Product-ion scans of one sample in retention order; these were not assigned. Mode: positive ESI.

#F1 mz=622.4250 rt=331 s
(95.0526 0.123)
(101.0746 0.196)
(156.1422 0.723)
(207.1783 0.826)
(212.1802 1.000)
(213.1645 0.408)
(230.1905 0.180)
(240.1745 0.596)
(241.1738 0.119)
(256.2060 0.431)
(257.1934 0.200)
(276.2023 0.274)
(284.2011 0.161)
(302.2129 0.235)

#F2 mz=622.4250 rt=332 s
(95.0517 0.119)
(101.0735 0.145)
(156.1415 0.696)
(207.1780 0.825)
(212.1792 1.000)
(213.1667 0.488)
(230.1895 0.147)
(240.1748 0.629)
(256.2068 0.336)
(257.1909 0.207)
(274.2153 0.125)
(276.2003 0.253)
(284.2023 0.259)
(302.2115 0.226)

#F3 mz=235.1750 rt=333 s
(81.0460 0.079)
(93.0744 0.153)
(95.0458 0.135)
(107.0518 0.275)
(120.0887 0.070)
(123.0469 0.802)
(130.0624 0.060)
(143.0734 0.095)
(145.1085 0.074)
(149.1028 0.058)
(163.0753 0.128)
(164.0857 0.076)
(179.1094 1.000)
(180.1115 0.102)

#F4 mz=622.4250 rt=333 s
(95.0521 0.106)
(101.0725 0.175)
(156.1410 0.737)
(207.1778 0.739)
(212.1796 1.000)
(213.1657 0.440)
(230.1902 0.182)
(240.1735 0.568)
(256.2084 0.341)
(257.1925 0.234)
(258.1902 0.113)
(276.2012 0.244)
(284.2023 0.195)
(302.2121 0.229)

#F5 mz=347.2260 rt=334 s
(59.0495 0.043)
(118.0666 0.062)
(120.9865 0.043)
(132.0844 0.205)
(144.0839 0.144)
(146.1006 0.050)
(158.1018 0.136)
(159.1086 0.102)
(174.1320 1.000)
(175.1335 0.158)
(317.2072 0.151)
(318.2805 0.053)
(331.2205 0.059)

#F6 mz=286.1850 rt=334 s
(129.0736 0.060)
(156.0833 0.237)
(157.0911 0.137)
(169.0921 0.057)
(170.1003 1.000)
(171.1065 0.621)
(172.1125 0.109)
(184.1161 0.183)
(185.1176 0.040)

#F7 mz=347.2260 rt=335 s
(118.0696 0.112)
(132.0849 0.230)
(144.0869 0.099)
(145.0921 0.068)
(158.0964 0.100)
(159.1079 0.058)
(174.1310 1.000)
(175.1344 0.113)
(317.2061 0.083)

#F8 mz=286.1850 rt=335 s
(156.0843 0.251)
(157.0906 0.172)
(170.1000 1.000)
(171.1062 0.683)
(172.1138 0.174)
(184.1155 0.169)
(198.1299 0.040)

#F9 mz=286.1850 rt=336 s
(156.0843 0.260)
(157.0925 0.152)
(170.1003 1.000)
(171.1073 0.574)
(172.1134 0.138)
(184.1163 0.182)

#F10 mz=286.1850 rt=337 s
(128.0649 0.047)
(129.0717 0.040)
(156.0847 0.245)
(157.0900 0.149)
(170.0999 1.000)
(171.1069 0.655)
(172.1138 0.156)
(184.1156 0.150)
(240.1785 0.050)

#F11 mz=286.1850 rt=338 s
(129.0740 0.058)
(156.0850 0.245)
(157.0909 0.229)
(170.1003 1.000)
(171.1076 0.653)
(172.1136 0.184)
(184.1165 0.207)
(240.1778 0.056)

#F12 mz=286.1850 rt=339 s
(128.0635 0.061)
(155.0870 0.057)
(156.0844 0.234)
(157.0906 0.138)
(168.0852 0.053)
(170.0998 1.000)
(171.1075 0.630)
(172.1157 0.161)
(184.1151 0.202)
(196.1187 0.042)
(198.1311 0.048)
(240.1773 0.050)

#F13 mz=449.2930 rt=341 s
(111.0443 0.028)
(127.0395 0.009)
(156.0786 0.014)
(158.0996 0.039)
(174.1306 0.047)
(186.0875 0.017)
(199.0994 0.011)
(315.1896 0.118)
(316.1978 0.023)
(331.2202 0.187)
(332.2242 0.030)
(337.1633 0.036)
(409.1785 0.014)
(449.2933 1.000)

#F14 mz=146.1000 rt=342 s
(88.0332 0.432)
(89.0418 0.266)
(90.0499 0.390)
(91.0584 1.000)
(102.0442 0.231)
(114.0424 0.431)
(115.0544 0.835)
(116.0543 0.375)
(117.0592 0.790)
(118.0669 0.779)
(122.0577 0.241)
(128.0613 0.324)
(130.0677 0.975)
(139.0599 0.253)

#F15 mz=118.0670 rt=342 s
(65.0420 0.091)
(74.0117 0.043)
(77.0417 0.109)
(78.0387 0.061)
(82.0341 0.049)
(85.0146 0.045)
(88.0339 0.096)
(89.0410 1.000)
(90.0485 0.426)
(91.0573 0.862)
(92.0575 0.078)
(102.0571 0.078)
(116.0532 0.069)
(118.0688 0.298)

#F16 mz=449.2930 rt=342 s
(158.0987 0.176)
(159.1022 0.049)
(174.1309 0.163)
(301.1751 0.057)
(315.1918 0.537)
(316.1961 0.122)
(331.2221 1.000)
(332.2251 0.141)
(449.2935 0.799)

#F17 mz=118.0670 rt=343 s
(63.0248 0.049)
(65.0403 0.052)
(77.0412 0.156)
(85.0074 0.044)
(89.0414 1.000)
(90.0477 0.410)
(91.0572 0.939)
(92.0602 0.097)
(116.0507 0.052)
(118.0666 0.298)

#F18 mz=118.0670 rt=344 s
(75.0246 0.051)
(77.0403 0.164)
(88.0354 0.046)
(89.0418 0.756)
(90.0484 0.444)
(91.0566 1.000)
(100.0362 0.046)
(118.0664 0.219)

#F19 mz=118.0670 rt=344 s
(65.0400 0.121)
(77.0428 0.238)
(78.0365 0.041)
(85.0094 0.043)
(89.0410 1.000)
(90.0485 0.465)
(91.0567 0.977)
(92.0596 0.099)
(100.0329 0.063)
(110.0181 0.041)
(118.0664 0.403)

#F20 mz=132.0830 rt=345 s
(77.0407 0.191)
(89.0415 0.462)
(90.0476 0.267)
(91.0560 0.306)
(93.0570 0.072)
(103.0590 0.135)
(106.0689 0.196)
(115.0602 0.112)
(116.0539 0.069)
(117.0607 1.000)
(118.0648 0.206)
(119.0762 0.086)
(130.0692 0.234)
(132.0853 0.074)

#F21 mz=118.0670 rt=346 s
(65.0413 0.061)
(77.0416 0.156)
(89.0410 0.931)
(90.0471 0.429)
(91.0571 1.000)
(92.0578 0.041)
(116.0565 0.060)
(118.0653 0.155)

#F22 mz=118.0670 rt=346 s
(63.0254 0.045)
(65.0434 0.073)
(77.0429 0.130)
(89.0412 0.784)
(90.0484 0.489)
(91.0565 1.000)
(92.0587 0.158)
(100.0327 0.047)
(103.0490 0.046)
(118.0664 0.263)

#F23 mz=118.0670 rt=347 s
(65.0363 0.043)
(65.0419 0.119)
(75.0227 0.061)
(77.0414 0.275)
(88.0322 0.053)
(89.0406 0.710)
(90.0476 0.371)
(91.0566 1.000)
(92.0611 0.076)
(101.0380 0.044)
(118.0691 0.284)

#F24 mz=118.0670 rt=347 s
(65.0407 0.075)
(74.0164 0.044)
(77.0399 0.228)
(79.0471 0.047)
(87.0251 0.081)
(88.0342 0.108)
(89.0424 0.628)
(90.0480 0.266)
(91.0576 1.000)
(92.0621 0.101)
(103.0557 0.042)
(118.0686 0.456)

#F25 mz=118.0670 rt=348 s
(65.0420 0.100)
(77.0403 0.315)
(89.0415 0.728)
(90.0474 0.519)
(91.0565 1.000)
(92.0602 0.101)
(93.0588 0.049)
(94.0343 0.048)
(104.0587 0.077)
(110.0123 0.054)
(118.0695 0.288)

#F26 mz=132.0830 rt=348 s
(77.0411 0.240)
(78.0447 0.098)
(89.0408 0.505)
(90.0493 0.153)
(91.0572 0.164)
(101.0430 0.062)
(103.0557 0.178)
(105.0745 0.082)
(106.0664 0.059)
(115.0578 0.065)
(116.0521 0.078)
(117.0599 1.000)
(118.0683 0.203)
(130.0668 0.167)

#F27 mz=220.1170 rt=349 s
(92.0520 0.306)
(93.0596 0.053)
(115.0569 1.000)
(116.0630 0.213)
(128.0646 0.843)
(129.0672 0.082)
(142.0688 0.086)
(143.0760 0.907)
(144.0809 0.051)
(202.0812 0.069)
(204.0843 0.134)
(205.0904 0.048)
(217.0908 0.098)
(218.0975 0.097)

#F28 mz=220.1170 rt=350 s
(92.0523 0.258)
(93.0581 0.053)
(115.0568 0.975)
(116.0622 0.213)
(128.0649 0.939)
(129.0677 0.054)
(142.0695 0.062)
(143.0758 1.000)
(144.0799 0.079)
(202.0818 0.109)
(204.0858 0.143)
(217.0901 0.069)
(218.0987 0.101)
(220.1163 0.057)

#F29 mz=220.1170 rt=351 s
(65.0403 0.055)
(92.0529 0.293)
(93.0600 0.082)
(115.0570 0.983)
(116.0637 0.190)
(127.0582 0.057)
(128.0654 1.000)
(129.0691 0.066)
(142.0682 0.091)
(143.0763 0.985)
(144.0806 0.124)
(202.0814 0.110)
(204.0847 0.099)
(218.0978 0.066)

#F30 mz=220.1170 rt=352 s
(92.0526 0.311)
(93.0589 0.074)
(115.0569 1.000)
(116.0636 0.214)
(128.0648 0.876)
(129.0687 0.131)
(142.0687 0.061)
(143.0760 0.971)
(144.0799 0.073)
(202.0798 0.130)
(204.0854 0.185)
(217.0856 0.107)
(218.0980 0.081)
(220.1209 0.067)

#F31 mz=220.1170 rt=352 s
(92.0525 0.268)
(93.0581 0.106)
(102.0489 0.099)
(115.0569 0.855)
(116.0641 0.218)
(127.0559 0.074)
(128.0651 1.000)
(142.0661 0.091)
(143.0751 0.933)
(144.0791 0.172)
(202.0783 0.091)
(204.0855 0.186)
(217.0926 0.080)
(218.0972 0.137)

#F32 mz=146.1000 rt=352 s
(62.9295 0.441)
(64.9309 1.000)
(77.0376 0.109)
(78.0408 0.074)
(83.0413 0.043)
(91.0566 0.082)
(91.8832 0.045)
(101.0336 0.043)
(102.0481 0.046)
(103.9592 0.130)
(105.9568 0.396)
(115.0481 0.073)
(122.0616 0.078)
(142.0662 0.043)

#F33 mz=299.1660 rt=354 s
(69.0360 0.225)
(98.9848 0.084)
(115.0555 0.289)
(142.0751 0.056)
(166.0725 0.193)
(167.0713 0.081)
(168.0787 0.105)
(170.0967 0.083)
(181.0723 0.062)
(184.0799 1.000)
(185.0875 0.139)
(213.0879 0.076)
(221.1089 0.071)
(239.1254 0.064)

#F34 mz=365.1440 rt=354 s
(79.0550 0.203)
(148.1292 0.171)
(177.1711 0.158)
(198.9732 0.210)
(208.1756 0.233)
(228.0163 0.391)
(231.9508 0.298)
(233.9512 1.000)
(234.9488 0.255)
(235.9332 0.139)
(235.9609 0.274)
(238.0110 0.138)
(240.0184 0.209)
(260.9743 0.166)

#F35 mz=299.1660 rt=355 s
(93.0735 0.158)
(115.0558 0.447)
(128.0677 0.121)
(143.0492 0.154)
(166.0714 0.134)
(176.1282 0.128)
(182.0953 0.140)
(184.0809 1.000)
(185.0801 0.385)
(194.0986 0.121)
(197.0864 0.165)
(211.1015 0.253)
(212.1220 0.115)
(237.1208 0.121)

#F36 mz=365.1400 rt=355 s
(79.0579 0.186)
(132.0791 0.210)
(161.0033 0.329)
(162.0162 0.179)
(187.8105 0.207)
(215.9842 0.189)
(224.1651 0.186)
(228.0193 0.172)
(233.9489 1.000)
(234.9629 0.186)
(235.9479 0.473)
(238.0170 0.291)
(239.0296 0.175)
(245.9717 0.193)

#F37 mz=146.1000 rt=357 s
(62.9310 1.000)
(64.9296 0.713)
(77.0414 0.274)
(78.0528 0.087)
(91.0576 0.174)
(102.0894 0.069)
(103.9565 0.597)
(105.9552 0.639)
(115.0602 0.158)
(116.0534 0.126)
(117.0627 0.102)
(127.0591 0.151)
(129.0724 0.080)
(130.0638 0.080)

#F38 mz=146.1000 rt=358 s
(62.9326 1.000)
(64.9280 0.864)
(76.0319 0.091)
(77.0397 0.236)
(102.0468 0.074)
(103.9585 0.377)
(105.0714 0.107)
(105.9577 0.621)
(109.0442 0.079)
(115.0604 0.136)
(129.0525 0.169)
(130.0648 0.072)
(131.0690 0.119)
(134.8841 0.069)

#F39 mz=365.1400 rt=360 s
(77.0410 0.339)
(105.0378 1.000)
(109.1040 0.260)
(119.0899 0.650)
(130.0622 0.378)
(156.1015 0.203)
(165.0485 0.288)
(171.0326 0.232)
(198.1369 0.220)
(202.0573 0.220)
(238.0084 0.226)
(264.1540 0.198)
(327.1727 0.254)
(365.1417 0.203)

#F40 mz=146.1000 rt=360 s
(62.9321 0.811)
(64.9284 1.000)
(65.0410 0.068)
(77.0424 0.043)
(103.9546 0.320)
(105.9526 0.342)
(106.9634 0.051)
(115.0574 0.148)
(130.0678 0.044)

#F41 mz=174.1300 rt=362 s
(91.0573 0.574)
(103.0569 0.113)
(115.0579 0.176)
(117.0605 0.459)
(118.0684 0.284)
(127.0581 0.206)
(130.0676 0.670)
(131.0745 0.216)
(132.0840 0.249)
(143.0730 0.373)
(144.0831 1.000)
(145.0924 0.202)
(158.0992 0.310)
(159.1047 0.143)

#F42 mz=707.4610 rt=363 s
(130.0670 0.010)
(174.1260 0.017)
(365.1371 0.197)
(366.1469 0.037)
(507.2780 0.013)
(707.4612 1.000)

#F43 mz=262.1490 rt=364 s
(186.0927 0.113)
(187.1016 0.146)
(188.1071 0.046)
(203.1344 0.177)
(232.0998 0.179)
(246.1159 1.000)
(247.1223 0.267)
(248.1286 0.049)
(262.1502 0.256)

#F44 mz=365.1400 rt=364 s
(91.0604 0.282)
(93.0719 0.403)
(105.0340 1.000)
(108.0924 0.282)
(135.0177 0.322)
(141.0779 0.235)
(145.1064 0.423)
(147.1243 0.242)
(149.0705 0.235)
(149.1145 0.235)
(171.0684 0.396)
(187.0966 0.302)
(214.2353 0.919)
(331.2257 0.356)

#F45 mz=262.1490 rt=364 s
(186.0955 0.117)
(187.1031 0.130)
(203.1341 0.188)
(205.0761 0.042)
(206.0854 0.040)
(232.1010 0.124)
(246.1169 1.000)
(247.1231 0.330)
(262.1488 0.307)

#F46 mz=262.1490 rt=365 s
(186.0945 0.126)
(187.1018 0.146)
(203.1336 0.162)
(232.1010 0.129)
(246.1168 1.000)
(247.1218 0.326)
(262.1480 0.267)

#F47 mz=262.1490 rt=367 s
(146.0971 0.050)
(186.0960 0.096)
(187.1028 0.138)
(202.1282 0.041)
(203.1340 0.162)
(232.1012 0.143)
(246.1169 1.000)
(247.1236 0.311)
(262.1486 0.227)

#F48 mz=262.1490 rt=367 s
(173.0856 0.050)
(186.0957 0.095)
(187.1019 0.132)
(202.1269 0.065)
(203.1332 0.174)
(206.0876 0.065)
(232.0993 0.134)
(246.1156 1.000)
(247.1233 0.426)
(262.1474 0.379)

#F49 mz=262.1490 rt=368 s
(91.0563 0.051)
(145.0699 0.044)
(186.1025 0.102)
(187.1037 0.098)
(188.1046 0.073)
(202.1252 0.086)
(203.1327 0.155)
(232.0991 0.081)
(246.1164 1.000)
(247.1210 0.323)
(248.1280 0.059)
(262.1491 0.212)

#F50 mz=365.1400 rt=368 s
(105.0355 1.000)
(106.0407 0.431)
(109.0997 0.371)
(133.1021 0.249)
(148.9713 0.325)
(164.9767 0.274)
(181.0731 0.574)
(208.9690 0.523)
(216.9098 0.533)
(223.0761 0.401)
(245.1431 0.254)
(252.1701 0.350)
(267.1397 0.812)
(284.9987 0.472)

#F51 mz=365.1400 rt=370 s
(105.0360 1.000)
(131.9632 0.102)
(139.9762 0.129)
(148.9739 0.176)
(150.0953 0.108)
(167.0893 0.136)
(178.0826 0.117)
(203.9648 0.102)
(221.9788 0.085)
(222.0188 0.105)
(222.9761 0.127)
(224.0410 0.165)
(252.1683 0.148)
(285.0068 0.212)

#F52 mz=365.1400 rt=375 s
(77.0400 0.560)
(120.0824 0.619)
(127.0743 0.381)
(137.0651 0.452)
(165.9755 0.536)
(166.1158 0.452)
(167.0921 0.690)
(194.1468 1.000)
(209.9173 0.440)
(215.1824 0.714)
(221.9894 0.417)
(253.1148 0.393)
(276.9728 0.500)
(326.0361 0.619)

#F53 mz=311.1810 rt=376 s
(116.0519 0.048)
(120.0833 0.067)
(122.0996 0.053)
(130.0689 0.109)
(131.0750 0.135)
(144.0490 0.055)
(144.0838 0.235)
(145.0922 0.091)
(146.0640 0.155)
(158.1000 0.469)
(159.1071 1.000)
(160.1126 0.132)
(170.0622 0.091)
(174.1315 0.262)

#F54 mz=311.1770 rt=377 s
(116.0533 0.057)
(122.0985 0.071)
(130.0690 0.102)
(131.0749 0.131)
(144.0464 0.065)
(144.0844 0.279)
(145.0898 0.084)
(146.0644 0.131)
(146.0982 0.054)
(158.1003 0.503)
(159.1076 1.000)
(160.1122 0.140)
(170.0624 0.108)
(174.1311 0.299)

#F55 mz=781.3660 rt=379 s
(86.0994 0.018)
(117.0607 0.013)
(124.1183 0.007)
(125.0031 0.009)
(147.1197 0.007)
(184.0755 0.134)
(371.2592 0.009)
(460.8230 0.009)
(523.6255 0.008)
(592.5569 0.009)
(595.1535 0.008)
(694.3778 0.009)
(750.4727 0.008)
(781.3616 1.000)

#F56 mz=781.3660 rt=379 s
(86.0962 0.013)
(125.0022 0.019)
(174.1177 0.011)
(184.0782 0.131)
(232.2288 0.027)
(261.1339 0.012)
(352.1061 0.012)
(379.1469 0.012)
(563.4031 0.022)
(623.6990 0.014)
(725.4489 0.010)
(745.4108 0.012)
(775.4781 0.016)
(781.3636 1.000)

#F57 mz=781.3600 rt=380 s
(119.0847 0.028)
(149.0261 0.098)
(184.0788 0.393)
(192.1747 0.020)
(327.1598 0.032)
(344.3152 0.018)
(349.2516 0.042)
(358.1648 0.032)
(459.2709 0.022)
(525.8909 0.016)
(650.3008 0.019)
(721.3279 0.018)
(781.3693 1.000)

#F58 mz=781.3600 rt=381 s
(105.0734 0.039)
(125.0021 0.083)
(136.0639 0.025)
(175.1379 0.025)
(184.0764 0.369)
(185.0754 0.039)
(229.1461 0.083)
(311.1491 0.023)
(336.1321 0.023)
(357.1367 0.031)
(376.9722 0.028)
(541.3758 0.022)
(766.1800 0.023)
(781.3629 1.000)

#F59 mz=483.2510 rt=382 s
(111.0428 0.044)
(127.0396 0.066)
(142.0592 0.025)
(171.0666 0.024)
(174.1346 0.026)
(186.0930 0.035)
(199.0989 0.024)
(243.1255 0.026)
(365.2553 0.023)
(371.1339 0.035)
(411.1562 0.043)
(448.4595 0.055)
(449.4482 0.076)
(483.2539 1.000)

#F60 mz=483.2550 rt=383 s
(111.0316 0.053)
(141.0589 0.044)
(156.0791 0.029)
(191.0615 0.027)
(215.0972 0.091)
(243.1185 0.046)
(254.1315 0.026)
(300.2429 0.031)
(371.1245 0.044)
(411.1555 0.038)
(448.4481 0.025)
(449.4627 0.033)
(477.4371 0.033)
(483.2542 1.000)

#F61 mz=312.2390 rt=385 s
(135.0450 0.203)
(144.0849 0.127)
(145.0830 0.145)
(146.0986 0.125)
(158.0990 0.143)
(160.1143 0.159)
(161.0994 0.176)
(184.1176 0.156)
(197.1218 0.262)
(198.1301 0.891)
(199.1312 0.161)
(212.1490 0.618)
(224.1439 0.236)
(254.1956 1.000)

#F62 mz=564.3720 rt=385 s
(81.0729 0.136)
(83.0868 0.116)
(93.0735 0.057)
(95.0897 0.242)
(97.1037 0.075)
(107.0898 0.070)
(109.1040 0.176)
(114.0948 0.428)
(121.1053 0.063)
(123.1203 0.123)
(135.1194 0.090)
(149.1282 0.070)
(353.3097 1.000)
(354.3108 0.163)

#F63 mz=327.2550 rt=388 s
(91.0582 0.068)
(103.0600 0.045)
(120.0868 0.056)
(144.0761 0.055)
(148.0900 0.045)
(158.0991 0.090)
(172.1147 0.064)
(209.8761 1.000)
(210.8767 0.226)
(226.8953 0.060)
(227.8917 0.629)
(228.8877 0.371)
(240.1060 0.055)
(245.8977 0.063)

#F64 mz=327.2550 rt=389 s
(88.0244 0.080)
(153.0031 0.057)
(209.8763 1.000)
(210.8813 0.140)
(225.9039 0.088)
(226.9373 0.049)
(227.8878 0.240)
(245.8826 0.051)
(245.9024 0.055)
(309.1417 0.062)

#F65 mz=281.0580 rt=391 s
(95.0896 0.159)
(109.0130 0.134)
(123.0094 0.216)
(153.9999 0.174)
(166.9899 0.232)
(167.9928 1.000)
(168.9982 0.236)
(169.9891 0.154)
(174.1411 0.308)
(185.1230 0.159)
(186.1366 0.139)
(198.9321 0.196)
(202.9951 0.146)
(222.9351 0.122)

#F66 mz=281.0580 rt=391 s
(67.0572 0.247)
(81.0712 0.072)
(122.0348 0.074)
(124.0150 0.093)
(135.0165 0.144)
(136.0225 0.217)
(137.9268 0.125)
(149.0252 0.122)
(166.9870 0.141)
(167.9968 1.000)
(198.9364 0.089)
(201.0531 0.084)
(248.9870 0.191)
(267.0887 0.091)

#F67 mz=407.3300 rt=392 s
(107.0886 0.184)
(109.1068 0.112)
(138.1265 0.089)
(198.9386 0.196)
(226.0266 0.189)
(230.9084 1.000)
(231.9108 0.329)
(232.9089 0.170)
(243.0154 0.105)
(287.2856 0.106)
(364.9185 0.099)
(365.9188 0.173)
(375.2908 0.110)
(407.3332 0.172)

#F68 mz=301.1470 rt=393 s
(102.0366 0.128)
(108.0058 0.201)
(122.0095 0.145)
(138.9730 0.089)
(165.9816 1.000)
(166.9873 0.311)
(167.9817 0.053)

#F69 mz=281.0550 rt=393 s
(93.0358 0.119)
(94.0741 0.158)
(121.0314 0.216)
(122.0302 0.168)
(122.0420 0.161)
(135.0189 0.159)
(149.0272 1.000)
(150.0291 0.864)
(151.0307 0.208)
(166.9859 0.125)
(167.9972 0.864)
(169.9950 0.129)
(192.9812 0.133)
(265.0348 0.143)

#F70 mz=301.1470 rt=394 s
(102.0350 0.087)
(108.0057 0.213)
(122.0101 0.150)
(123.0146 0.048)
(138.9710 0.095)
(165.9815 1.000)
(166.9860 0.252)
(167.9817 0.061)
(168.9832 0.044)
(224.0455 0.041)
(267.0100 0.051)
(269.0273 0.055)

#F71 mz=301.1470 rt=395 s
(108.0056 0.095)
(122.0094 0.128)
(135.0178 0.047)
(138.9698 0.071)
(165.9814 1.000)
(166.9882 0.211)
(167.9775 0.049)
(224.0477 0.047)
(267.0090 0.047)

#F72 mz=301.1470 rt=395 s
(102.0358 0.119)
(108.0061 0.186)
(122.0090 0.209)
(123.0164 0.062)
(135.0158 0.056)
(138.9692 0.119)
(140.9702 0.043)
(154.0691 0.041)
(164.0977 0.049)
(165.9816 1.000)
(166.9872 0.240)
(167.9799 0.097)
(168.9909 0.050)
(268.0211 0.042)

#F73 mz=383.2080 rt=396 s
(70.0694 0.383)
(81.0729 0.262)
(91.0622 0.197)
(121.0949 0.312)
(143.0894 0.279)
(148.1099 0.771)
(186.0113 0.388)
(208.1156 0.219)
(267.1250 0.863)
(319.1854 0.454)
(325.2178 0.558)
(339.2037 0.219)
(357.2270 1.000)
(371.2216 0.350)

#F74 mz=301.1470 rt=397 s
(108.0053 0.251)
(122.0071 0.130)
(135.0176 0.064)
(138.9681 0.063)
(165.9803 1.000)
(166.9899 0.280)
(167.9776 0.055)
(167.9888 0.090)
(199.0439 0.045)
(224.0468 0.064)
(260.1339 0.045)
(269.0078 0.109)
(288.1213 0.063)
(290.1209 0.045)

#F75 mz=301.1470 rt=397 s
(108.0041 0.094)
(110.0879 0.083)
(122.0095 0.276)
(165.9808 1.000)
(166.9913 0.165)
(204.9993 0.135)
(250.9705 0.080)
(250.9949 0.146)
(260.1373 0.090)
(262.1198 0.066)
(267.0209 0.110)
(275.1175 0.339)
(288.1337 0.071)
(289.1359 0.067)

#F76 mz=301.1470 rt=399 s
(108.0078 0.098)
(122.0083 0.145)
(138.9669 0.120)
(165.9817 1.000)
(166.9897 0.106)
(171.1141 0.178)
(176.1407 0.087)
(193.9382 0.176)
(230.9120 0.100)
(244.0531 0.117)
(259.1261 0.094)
(260.1330 0.321)
(275.1213 0.393)
(289.1317 0.117)

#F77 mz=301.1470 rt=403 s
(157.0890 0.183)
(165.0353 0.330)
(167.0336 0.361)
(172.1176 0.702)
(192.0599 1.000)
(202.0037 0.371)
(207.0818 0.220)
(214.0011 0.298)
(226.0204 0.190)
(228.0203 0.259)
(242.0529 0.607)
(243.0604 0.238)
(244.0491 0.792)
(246.0480 0.194)

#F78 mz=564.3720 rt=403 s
(114.0945 1.000)
(115.0971 0.102)
(353.3104 0.198)
(354.3113 0.052)

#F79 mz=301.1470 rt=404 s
(156.0804 0.254)
(157.0858 0.332)
(165.0352 1.000)
(171.1082 0.395)
(180.0437 0.288)
(192.0689 0.766)
(207.0838 0.312)
(209.0826 0.532)
(212.0056 0.288)
(214.0050 0.483)
(216.0078 0.254)
(242.0553 0.435)
(244.0494 0.756)
(246.0463 0.259)

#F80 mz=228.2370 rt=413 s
(72.0477 0.143)
(92.0597 0.127)
(100.0792 0.323)
(102.0907 0.121)
(103.0572 0.266)
(116.0984 0.086)
(116.1106 0.149)
(129.0693 0.108)
(130.1252 0.134)
(143.0835 0.160)
(158.0947 0.185)
(160.0759 0.075)
(200.1548 0.132)
(228.2355 1.000)

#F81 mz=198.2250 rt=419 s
(85.0954 0.145)
(91.0531 0.295)
(110.0522 0.133)
(117.0610 0.215)
(118.0682 0.261)
(119.0793 0.194)
(131.0774 0.186)
(138.9543 1.000)
(156.0837 0.155)
(156.9680 0.172)
(158.1055 0.179)
(170.0985 0.145)
(182.0887 0.177)
(192.0833 0.128)

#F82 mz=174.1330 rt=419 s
(91.0576 0.232)
(106.0684 0.114)
(115.0575 0.143)
(117.0611 0.460)
(118.0668 0.166)
(127.0580 0.085)
(130.0680 0.640)
(131.0745 0.133)
(132.0841 0.130)
(143.0769 0.274)
(144.0835 1.000)
(145.0881 0.195)
(158.0999 0.514)
(159.1032 0.130)

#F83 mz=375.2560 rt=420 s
(84.0855 0.058)
(111.0606 0.043)
(124.0384 0.123)
(130.0633 0.043)
(151.9807 0.037)
(156.0847 0.158)
(185.0912 0.134)
(194.0783 0.056)
(249.1231 0.060)
(331.1787 0.058)
(332.9274 0.092)
(344.2404 0.038)
(345.2038 0.039)
(375.2531 1.000)

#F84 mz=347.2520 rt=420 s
(117.0608 0.042)
(118.0682 0.086)
(132.0841 0.303)
(144.0841 0.106)
(145.0917 0.077)
(158.0997 0.136)
(159.1070 0.093)
(174.1316 1.000)
(175.1347 0.107)
(317.2062 0.079)
(347.2529 0.093)

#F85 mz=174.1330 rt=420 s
(91.0565 0.342)
(106.0690 0.084)
(115.0579 0.130)
(117.0611 0.481)
(118.0675 0.238)
(127.0571 0.084)
(130.0683 0.507)
(131.0734 0.132)
(132.0839 0.179)
(143.0762 0.200)
(144.0843 1.000)
(145.0893 0.123)
(158.1000 0.386)
(159.1064 0.092)

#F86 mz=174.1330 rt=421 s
(91.0574 0.160)
(106.0681 0.080)
(115.0570 0.172)
(117.0611 0.484)
(118.0673 0.192)
(127.0581 0.087)
(130.0681 0.482)
(131.0742 0.120)
(132.0834 0.158)
(143.0759 0.237)
(144.0840 1.000)
(145.0899 0.151)
(158.0998 0.436)
(159.1055 0.097)

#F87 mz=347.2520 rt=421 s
(117.0609 0.042)
(118.0683 0.099)
(132.0838 0.361)
(144.0838 0.136)
(145.0912 0.090)
(158.1002 0.166)
(159.1069 0.114)
(174.1316 1.000)
(175.1344 0.139)
(317.2054 0.100)
(347.2534 0.109)

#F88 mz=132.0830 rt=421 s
(77.0397 0.113)
(89.0420 0.344)
(90.0502 0.177)
(91.0566 0.124)
(103.0616 0.081)
(105.0766 0.062)
(117.0609 1.000)
(130.0681 0.183)

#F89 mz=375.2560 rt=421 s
(107.0858 0.060)
(108.0861 0.062)
(116.0555 0.062)
(146.1060 0.056)
(170.0979 0.058)
(174.1273 0.160)
(208.0800 0.079)
(248.1399 0.060)
(249.1176 0.184)
(266.0857 0.060)
(266.1259 0.056)
(276.8525 0.056)
(319.2024 0.062)
(375.2521 1.000)

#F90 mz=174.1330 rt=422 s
(91.0573 0.224)
(106.0687 0.084)
(115.0572 0.177)
(117.0613 0.499)
(118.0672 0.208)
(127.0576 0.116)
(130.0685 0.640)
(131.0740 0.107)
(132.0835 0.153)
(143.0764 0.242)
(144.0839 1.000)
(145.0892 0.182)
(158.0998 0.474)
(159.1056 0.099)

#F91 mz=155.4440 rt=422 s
(89.0404 0.183)
(91.0569 0.300)
(102.0508 0.071)
(115.0578 1.000)
(116.0621 0.301)
(117.0682 0.134)
(127.0581 0.171)
(128.0658 0.102)
(129.0543 0.065)
(129.0760 0.099)
(141.0703 0.096)
(142.0701 0.109)
(143.0770 0.888)
(144.0873 0.120)

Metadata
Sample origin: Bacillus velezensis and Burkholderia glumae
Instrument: Xevo G2 Q-Tof
Preparation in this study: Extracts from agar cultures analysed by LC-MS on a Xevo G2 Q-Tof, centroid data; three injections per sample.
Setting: co-culture zone, pathogen side
Treatment: co-culture with B. glumae
Dataset: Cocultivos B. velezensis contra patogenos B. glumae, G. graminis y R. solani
